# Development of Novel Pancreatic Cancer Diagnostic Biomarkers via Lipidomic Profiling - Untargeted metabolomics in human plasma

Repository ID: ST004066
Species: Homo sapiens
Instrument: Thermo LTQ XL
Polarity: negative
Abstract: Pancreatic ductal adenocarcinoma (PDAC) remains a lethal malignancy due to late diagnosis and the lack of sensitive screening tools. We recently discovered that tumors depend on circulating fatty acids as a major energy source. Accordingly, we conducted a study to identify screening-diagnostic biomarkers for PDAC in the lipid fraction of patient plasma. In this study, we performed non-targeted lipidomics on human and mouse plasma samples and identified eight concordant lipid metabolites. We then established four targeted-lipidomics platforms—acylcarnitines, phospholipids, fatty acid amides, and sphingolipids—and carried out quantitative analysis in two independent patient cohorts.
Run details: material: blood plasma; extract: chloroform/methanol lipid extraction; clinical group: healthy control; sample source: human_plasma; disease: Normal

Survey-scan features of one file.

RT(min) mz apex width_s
4.50 359.3 1.7e5 3
4.51 313.3 4.1e5 22
4.52 279.2 8.8e5 3
4.52 341.3 4.9e5 3
4.52 327.3 4.6e5 7
4.52 299.3 3.8e5 4
4.52 325.3 1.3e5 7
4.52 339.3 1.3e5 9
4.52 367.3 1.1e5 2
4.55 568.4 1.6e6 5
4.55 480.3 4.1e5 4
4.55 329.2 1.3e5 4
4.58 250.1 8.1e4 6
4.59 187.1 8.2e4 10
4.61 173.1 1.5e5 10
4.61 187.1 1.1e5 6
4.61 229.2 1.1e5 11
4.62 465.3 1.7e6 6
4.62 243.2 9.0e4 12
4.62 493.4 8.1e4 6
4.62 215.2 7.1e4 8
4.64 201.1 9.2e4 9
4.69 299.3 3.4e5 6
4.72 369.3 1.7e5 10
4.76 255.2 3.3e5 4
4.76 441.4 1.0e5 2
4.76 464.3 9.6e4 3
4.77 355.3 4.4e5 11
4.77 341.3 4.1e5 12
4.77 369.3 3.0e5 3
4.77 313.3 2.0e5 15
4.77 381.3 1.3e5 10
4.77 353.3 1.3e5 11
4.77 367.3 1.1e5 10
4.77 339.3 1.1e5 8
4.78 327.3 4.7e5 6
4.78 325.3 1.8e5 6
4.78 181.0 1.8e5 13
4.78 249.0 1.2e5 13
4.80 393.3 9.9e4 2
4.83 139.0 7.4e4 8
4.84 409.4 1.2e5 5
4.85 281.2 9.6e5 3
4.85 113.0 7.4e5 14
4.85 383.4 2.0e5 25
4.85 317.2 1.8e5 4
4.85 493.3 9.5e4 3
4.86 297.2 1.1e5 3
4.87 397.4 1.6e5 6
4.87 334.3 1.5e5 3
4.90 393.3 2.1e5 4
4.90 243.2 6.8e4 2
4.91 229.2 9.1e4 17
4.91 271.2 7.8e4 7
4.91 215.2 6.9e4 5
4.95 173.1 1.3e5 14
4.95 187.1 8.2e4 20
4.95 201.1 7.6e4 23
4.98 377.3 1.1e6 5
4.98 379.3 3.5e5 5
4.98 387.3 1.8e5 5
4.98 404.3 1.3e5 4
5.01 564.3 3.3e5 5
5.01 103.0 6.8e4 14
5.02 346.2 3.4e5 5
5.11 447.4 7.2e4 4
5.11 215.2 5.1e4 10
5.12 391.3 4.8e4 6
5.13 465.3 7.1e4 13
5.19 419.3 4.8e4 10
5.19 405.3 4.8e4 6
5.20 433.3 4.2e4 5
5.23 229.2 6.6e4 9
5.24 117.0 5.1e4 5
5.30 397.4 1.5e5 7
5.30 341.3 9.5e4 20
5.30 165.0 5.7e4 10
5.31 283.3 1.8e5 5
5.31 319.2 6.5e4 2
5.32 367.3 5.5e4 4
5.33 370.3 6.2e4 4
5.35 372.3 1.8e5 5
5.36 353.3 2.1e5 5
5.36 229.2 7.1e4 11
5.36 381.3 6.3e4 7
5.37 369.3 1.8e5 16
5.37 397.4 1.5e5 8
5.37 411.4 1.3e5 12
5.37 243.2 9.1e4 36
5.37 299.3 9.0e4 15
5.37 425.4 6.5e4 8
5.37 117.0 6.2e4 5
5.38 229.2 1.1e5 5
5.38 257.2 1.1e5 9
5.38 187.1 1.0e5 12
5.38 243.2 1.0e5 6
5.38 271.2 9.7e4 11
5.38 173.1 8.9e4 8
5.38 215.2 7.1e4 5
5.38 215.1 7.1e4 30
